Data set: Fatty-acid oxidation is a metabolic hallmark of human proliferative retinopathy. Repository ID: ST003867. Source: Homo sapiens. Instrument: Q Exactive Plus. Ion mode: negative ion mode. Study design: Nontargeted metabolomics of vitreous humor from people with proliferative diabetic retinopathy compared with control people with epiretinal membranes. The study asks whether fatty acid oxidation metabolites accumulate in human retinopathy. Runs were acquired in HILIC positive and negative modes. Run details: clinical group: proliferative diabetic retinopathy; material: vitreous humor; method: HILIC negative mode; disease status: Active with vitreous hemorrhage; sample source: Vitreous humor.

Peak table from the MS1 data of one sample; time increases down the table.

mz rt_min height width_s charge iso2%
597.365 3.89 1.4e5 3 - -
275.012 3.89 7.7e5 4 - -
100.497 3.89 1.3e5 4 - -
439.019 3.89 3.3e5 4 - -
108.991 3.89 1.5e5 3 - -
297.057 3.89 1.3e5 4 - -
216.049 3.90 1.3e6 4 - -
581.044 3.90 3.0e5 4 - -
293.023 3.90 2.9e5 4 - -
530.341 3.90 1.8e5 3 - -
128.005 3.90 1.7e5 2 - -
521.022 3.90 1.6e5 2 - -
193.009 3.90 6.7e5 4 - -
242.065 3.90 1.7e5 4 - -
536.312 3.90 1.6e5 2 - -
164.464 3.90 1.4e5 2 - -
157.012 3.91 1.2e6 4 - -
192.930 3.91 4.5e5 3 - -
174.002 3.91 3.7e5 5 - -
256.532 3.91 3.3e5 3 - -
320.971 3.91 2.5e5 2 - -
100.934 3.91 2.5e5 2 - -
540.307 3.91 1.7e5 2 - -
417.037 3.91 1.7e6 5 1 -
357.016 3.91 5.4e5 4 - -
211.020 3.91 5.4e5 3 - -
447.048 3.91 5.3e5 4 - -
516.326 3.91 4.3e5 2 - -
557.335 3.91 3.4e5 3 - -
581.371 3.91 3.2e5 4 - -
168.078 3.91 3.0e5 4 - -
569.334 3.91 1.8e5 2 - -
129.017 3.92 9.2e5 3 - -
190.933 3.92 6.1e5 3 - -
169.990 3.92 4.6e5 2 - -
161.994 3.92 3.2e5 2 - -
474.996 3.92 2.4e5 3 - -
604.896 3.92 2.1e5 2 - -
111.006 3.92 2.0e5 2 - -
503.279 3.92 1.8e5 2 - -
